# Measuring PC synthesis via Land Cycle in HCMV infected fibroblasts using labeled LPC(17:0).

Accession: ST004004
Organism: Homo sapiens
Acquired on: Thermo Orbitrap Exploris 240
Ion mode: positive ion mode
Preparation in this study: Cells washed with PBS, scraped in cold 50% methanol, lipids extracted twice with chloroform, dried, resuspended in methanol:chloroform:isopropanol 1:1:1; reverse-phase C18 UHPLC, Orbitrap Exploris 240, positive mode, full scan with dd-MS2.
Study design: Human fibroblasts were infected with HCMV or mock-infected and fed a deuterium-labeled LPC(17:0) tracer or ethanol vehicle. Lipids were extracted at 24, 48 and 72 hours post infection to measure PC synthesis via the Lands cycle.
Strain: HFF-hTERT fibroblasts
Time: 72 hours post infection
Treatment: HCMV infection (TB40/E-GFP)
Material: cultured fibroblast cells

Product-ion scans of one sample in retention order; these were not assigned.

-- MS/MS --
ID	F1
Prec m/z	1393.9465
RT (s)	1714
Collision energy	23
        m/z (Th)    Rel. Int. [%]
        144.8839               21
        193.0143               22
        228.9644              100
        426.6594               21
        558.2821               26
        937.9363               26
        986.1821               25
       1010.8806               25

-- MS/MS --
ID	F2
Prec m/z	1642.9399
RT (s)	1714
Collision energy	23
        m/z (Th)    Rel. Int. [%]
        151.9732               67
        183.0574               60
        202.0896              100
        262.6645               64
        308.4222               59
        354.4082               61
        518.0443               59
       1176.8578               87

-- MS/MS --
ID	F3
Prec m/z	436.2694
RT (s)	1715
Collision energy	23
        m/z (Th)    Rel. Int. [%]
         68.0081               81
         88.9783              100
        150.0751               95
        155.9136               82

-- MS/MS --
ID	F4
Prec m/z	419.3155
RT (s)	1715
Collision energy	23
        m/z (Th)    Rel. Int. [%]
        102.1188               91
        147.0039               96
        173.1183               84
        225.8782               75
        260.1924               82
        261.7687               86
        305.0645              100
        341.2658               79

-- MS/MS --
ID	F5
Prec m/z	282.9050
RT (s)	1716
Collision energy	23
        m/z (Th)    Rel. Int. [%]
         52.8982               94
        121.0704              100
        161.9396               92

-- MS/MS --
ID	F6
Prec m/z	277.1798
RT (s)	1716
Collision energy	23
        m/z (Th)    Rel. Int. [%]
         80.9396               11
         85.8839               15
        207.1968               13
        220.0051               12
        228.9624               15
        277.1794              100

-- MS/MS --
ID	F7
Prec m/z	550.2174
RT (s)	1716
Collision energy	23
        m/z (Th)    Rel. Int. [%]
         88.9783               95
        109.0201               86
        110.8653               79
        127.1178              100

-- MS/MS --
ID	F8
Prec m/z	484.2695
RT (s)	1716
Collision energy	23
        m/z (Th)    Rel. Int. [%]
         74.0738               64
         85.9528               75
        228.9666              100
        385.1517               80
        479.2327               77
        484.2737               95

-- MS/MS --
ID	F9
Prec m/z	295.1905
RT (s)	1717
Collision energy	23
        m/z (Th)    Rel. Int. [%]
         56.0786               74
         61.9365               75
         80.9334               63
        162.9339               61
        164.9205              100

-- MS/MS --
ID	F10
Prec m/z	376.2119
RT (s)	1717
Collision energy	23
        m/z (Th)    Rel. Int. [%]
         69.0962               83
         76.9426               89
         88.9783              100
        187.1574               90
        261.8731               84
        299.7455               83
        312.9199               88
        326.9414               98

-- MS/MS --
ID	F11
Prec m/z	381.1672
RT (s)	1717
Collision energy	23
        m/z (Th)    Rel. Int. [%]
        113.9119                5
        255.0694                6
        290.8012                5
        363.0082                5
        381.1673              100

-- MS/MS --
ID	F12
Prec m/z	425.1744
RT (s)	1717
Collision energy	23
        m/z (Th)    Rel. Int. [%]
         66.1337               32
         67.7257               35
         79.1786               31
         79.4918               35
        130.8104               30
        136.9338               30
        152.4675               31
        263.2561               33
        277.6631               31
        296.3936               32
        425.1758              100

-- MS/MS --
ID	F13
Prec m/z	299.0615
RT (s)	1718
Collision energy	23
        m/z (Th)    Rel. Int. [%]
         58.0627               86
         64.0696               96
        193.2046               83
        227.2430               91
        299.0615              100

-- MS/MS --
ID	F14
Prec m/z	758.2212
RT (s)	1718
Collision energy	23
        m/z (Th)    Rel. Int. [%]
         82.1024                5
        149.0452                9
        167.0559               11
        221.0847               15
        225.0432               18
        228.9641                6
        239.0956               18
        281.0511               37
        295.1041               12
        299.0616              100
        341.0190               13
        355.0706               48
        359.0289               39
        369.1230                9
        415.0362               41
        429.0885               71
        500.5632                6
        503.1084               59
        622.4202                6
        634.9690                6
        725.6173                7
        758.2217                7

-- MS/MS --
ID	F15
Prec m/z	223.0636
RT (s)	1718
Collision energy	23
        m/z (Th)    Rel. Int. [%]
        142.8167               29
        223.0635              100

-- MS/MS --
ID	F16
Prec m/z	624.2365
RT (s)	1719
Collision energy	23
        m/z (Th)    Rel. Int. [%]
        109.1023               51
        202.0896              100
        207.1053               51
        228.9669               55
        249.8342               59
        325.0484               50
        372.9570               57
        416.0407               52

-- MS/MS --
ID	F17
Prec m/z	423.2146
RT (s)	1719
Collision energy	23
        m/z (Th)    Rel. Int. [%]
         52.9007               11
         53.0671               12
        228.9621               18
        252.1738               11
        290.3036               12
        375.0772               12
        423.2130              100

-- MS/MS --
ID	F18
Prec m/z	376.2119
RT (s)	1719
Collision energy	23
        m/z (Th)    Rel. Int. [%]
         73.9617               85
         85.9672               85
        100.9559              100
        112.0336               83
        118.9231               82
        137.8734               89
        192.9810              100
        227.0212               91

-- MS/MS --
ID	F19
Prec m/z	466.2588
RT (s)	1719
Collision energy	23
        m/z (Th)    Rel. Int. [%]
         82.9409               77
        132.1621              100
        132.8436               90
        141.1640               84
        291.9220               91

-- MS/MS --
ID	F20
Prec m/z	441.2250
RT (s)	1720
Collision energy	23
        m/z (Th)    Rel. Int. [%]
         70.0473                4
         89.9604                4
        180.0728                4
        222.0205                5
        228.9629                4
        303.6738                4
        441.2242              100

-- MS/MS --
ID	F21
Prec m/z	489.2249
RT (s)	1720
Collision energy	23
        m/z (Th)    Rel. Int. [%]
        136.9614                7
        146.9527                7
        226.7684                7
        404.1470                7
        489.2253              100

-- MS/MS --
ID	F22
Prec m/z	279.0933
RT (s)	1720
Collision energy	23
        m/z (Th)    Rel. Int. [%]
         53.0728                6
         78.8799                7
        263.2583                7
        279.0932              100

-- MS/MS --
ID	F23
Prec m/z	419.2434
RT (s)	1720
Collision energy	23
        m/z (Th)    Rel. Int. [%]
         75.0001               78
        228.9659              100
        239.0443               69
        271.2088               68

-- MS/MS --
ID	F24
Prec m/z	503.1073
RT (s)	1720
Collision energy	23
        m/z (Th)    Rel. Int. [%]
        202.0775              100
        249.8123               13
        281.0497               15
        299.0621               48
        314.0396               16
        415.0363               44
        503.1096               22

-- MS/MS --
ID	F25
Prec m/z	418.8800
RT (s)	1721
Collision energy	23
        m/z (Th)    Rel. Int. [%]
         62.5273               20
         87.5200               16
         97.3075               21
        104.5889               17
        113.8516               16
        173.6922               17
        174.6736               18
        202.0777              100
        400.8858               21

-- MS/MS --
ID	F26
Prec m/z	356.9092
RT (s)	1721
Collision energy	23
        m/z (Th)    Rel. Int. [%]
         72.9846               18
        104.9443               16
        128.0550               17
        202.0774              100
        227.9762               20

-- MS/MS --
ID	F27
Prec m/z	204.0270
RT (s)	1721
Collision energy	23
        m/z (Th)    Rel. Int. [%]
         49.9048               10
         60.0608               12
         88.9783               16
        117.0371               10
        202.0776               50
        204.0270              100

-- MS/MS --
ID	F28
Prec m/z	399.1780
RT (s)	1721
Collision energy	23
        m/z (Th)    Rel. Int. [%]
         57.0226                2
         57.0666                2
         61.0129                2
         65.0719                2
        160.0365                2
        202.0774               12
        203.0820                2
        244.9285                2
        268.9485                2
        270.1424                2
        399.1777              100

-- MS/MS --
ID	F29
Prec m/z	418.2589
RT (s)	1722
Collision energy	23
        m/z (Th)    Rel. Int. [%]
         88.9779               16
         97.0142               16
        157.9458               17
        202.0776              100
        228.9613               25
        228.9733               23
        258.0842               16
        261.0133               16

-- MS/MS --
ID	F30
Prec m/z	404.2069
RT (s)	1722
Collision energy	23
        m/z (Th)    Rel. Int. [%]
         53.0426               18
         62.0919               15
         72.9148               17
         83.0311               20
        202.0775              100

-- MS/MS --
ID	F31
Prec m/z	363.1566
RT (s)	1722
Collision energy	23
        m/z (Th)    Rel. Int. [%]
         73.0005               17
         83.0957               17
        112.0965               18
        131.9356               20
        171.8951               19
        202.0776              100
        203.0828               19
        233.0544               23
        363.1564              100

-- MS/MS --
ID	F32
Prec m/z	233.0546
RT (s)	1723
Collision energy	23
        m/z (Th)    Rel. Int. [%]
        202.0780               77
        233.0539              100

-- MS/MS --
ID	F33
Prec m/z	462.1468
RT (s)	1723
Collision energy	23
        m/z (Th)    Rel. Int. [%]
         54.4252               94
         54.4386               76
         56.8146               75
         61.6983               90
        109.3441               70
        186.8048               89
        205.4371               73
        278.6789               87
        291.1291              100
        312.4618               85
        333.3734               83

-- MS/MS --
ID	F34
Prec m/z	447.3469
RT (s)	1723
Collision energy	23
        m/z (Th)    Rel. Int. [%]
         51.9995               57
         67.9961               53
         68.0124               53
         88.9784               52
        122.0447               46
        202.0897              100
        429.1481               85

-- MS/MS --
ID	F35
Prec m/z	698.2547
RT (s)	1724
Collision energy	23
        m/z (Th)    Rel. Int. [%]
         73.6202               95
         76.4007               94
         82.4335               90
        143.5263               82
        213.3728               93
        225.8966              100
        364.6031               91

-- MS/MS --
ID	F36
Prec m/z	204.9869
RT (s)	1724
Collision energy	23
        m/z (Th)    Rel. Int. [%]
         61.0160               10
         88.9782               22
        204.9872              100

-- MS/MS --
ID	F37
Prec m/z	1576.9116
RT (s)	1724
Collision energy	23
        m/z (Th)    Rel. Int. [%]
        222.1714               87
        306.4442               81
        309.0405               83
        348.2200              100
        608.2464               93

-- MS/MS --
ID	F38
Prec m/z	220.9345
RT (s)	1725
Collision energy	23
        m/z (Th)    Rel. Int. [%]
         66.9294               24
         70.0154               21
         90.9765              100

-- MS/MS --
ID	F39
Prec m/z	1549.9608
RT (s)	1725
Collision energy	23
        m/z (Th)    Rel. Int. [%]
        160.9091               91
        192.1049               79
        229.3748               80
        260.5026               89
        348.8433               87
        994.1678               89
       1126.8932              100
       1331.6290               94
       1487.4497               88

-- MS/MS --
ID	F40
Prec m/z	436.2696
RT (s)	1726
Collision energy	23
        m/z (Th)    Rel. Int. [%]
         54.0507               91
         54.6711               93
         57.0666              100
         68.2932               96
         80.6566               82
         86.1896               74
         87.4790               90
        104.3978               80
        108.6330               85
        157.2522               90
        177.6344               94

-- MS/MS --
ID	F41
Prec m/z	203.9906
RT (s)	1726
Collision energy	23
        m/z (Th)    Rel. Int. [%]
        151.8873               13
        193.0249               15
        203.9908              100

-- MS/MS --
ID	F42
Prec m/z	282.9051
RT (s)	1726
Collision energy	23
        m/z (Th)    Rel. Int. [%]
         77.0099               21
         79.4756               21
        109.5175               22
        228.9660              100

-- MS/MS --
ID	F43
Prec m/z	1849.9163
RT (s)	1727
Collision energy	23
        m/z (Th)    Rel. Int. [%]
        189.4745               52
        190.4405               60
        228.9635              100
        308.2044               52
        349.9130               62
        350.0179               54
        686.2124               62
       1105.7717               94
       1216.4484               58

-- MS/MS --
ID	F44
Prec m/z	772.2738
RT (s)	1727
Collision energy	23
        m/z (Th)    Rel. Int. [%]
         80.9479              100
        132.9903               73
        135.1033               82
        137.8346               82
        170.9211               69
        394.7129               83
        394.8259               85
        396.9469               74

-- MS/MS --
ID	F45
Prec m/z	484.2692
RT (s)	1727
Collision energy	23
        m/z (Th)    Rel. Int. [%]
        116.9714               62
        329.7659               64
        369.3730               59
        484.2760              100

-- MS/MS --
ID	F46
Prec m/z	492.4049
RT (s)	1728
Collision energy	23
        m/z (Th)    Rel. Int. [%]
         69.0135               75
         73.9743               71
         88.9784               75
        171.8007               69
        228.9691              100
        330.7109               81

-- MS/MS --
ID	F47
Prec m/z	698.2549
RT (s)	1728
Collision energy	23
        m/z (Th)    Rel. Int. [%]
         80.9479               98
        127.0423               98
        156.1496               99
        306.2000               88
        323.7001              100
        346.1924               95

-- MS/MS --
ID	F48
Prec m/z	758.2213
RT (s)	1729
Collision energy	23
        m/z (Th)    Rel. Int. [%]
         80.9479                5
         88.9783                5
         89.0445                4
        133.9251                4
        149.0452               11
        167.0562                7
        202.0664                4
        202.0896                6
        221.0846               14
        221.2762                4
        225.0430                9
        239.0955               14
        281.0516               27
        295.1045                7
        299.0617              100
        299.0822                6
        319.1430                4
        341.0176                5
        355.0699               31
        359.0292               30
        415.0365               36
        429.0891               52
        475.0025                5
        503.1074               50
        712.3042                4
        758.2173                7

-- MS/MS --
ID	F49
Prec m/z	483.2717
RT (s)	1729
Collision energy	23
        m/z (Th)    Rel. Int. [%]
        101.1148               23
        112.1498               20
        140.0470               18
        161.0979               22
        228.9708               75
        315.9690               25
        383.8940               25
        417.1731               20
        483.2712              100

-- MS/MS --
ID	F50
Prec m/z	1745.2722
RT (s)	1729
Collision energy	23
        m/z (Th)    Rel. Int. [%]
        210.0002               77
        228.9621               88
        253.7335               80
        301.4012               97
        319.5077               82
        354.5423               88
        356.6756               79
        473.6853               81
        515.1031               93
       1617.0087              100

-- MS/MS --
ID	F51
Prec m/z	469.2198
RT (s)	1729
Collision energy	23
        m/z (Th)    Rel. Int. [%]
         51.9474               29
         52.9833               24
         67.9807               23
        141.1719               26
        158.1247               25
        168.1135               24
        248.0299               27
        417.0514               28
        438.5244               28
        469.2191              100
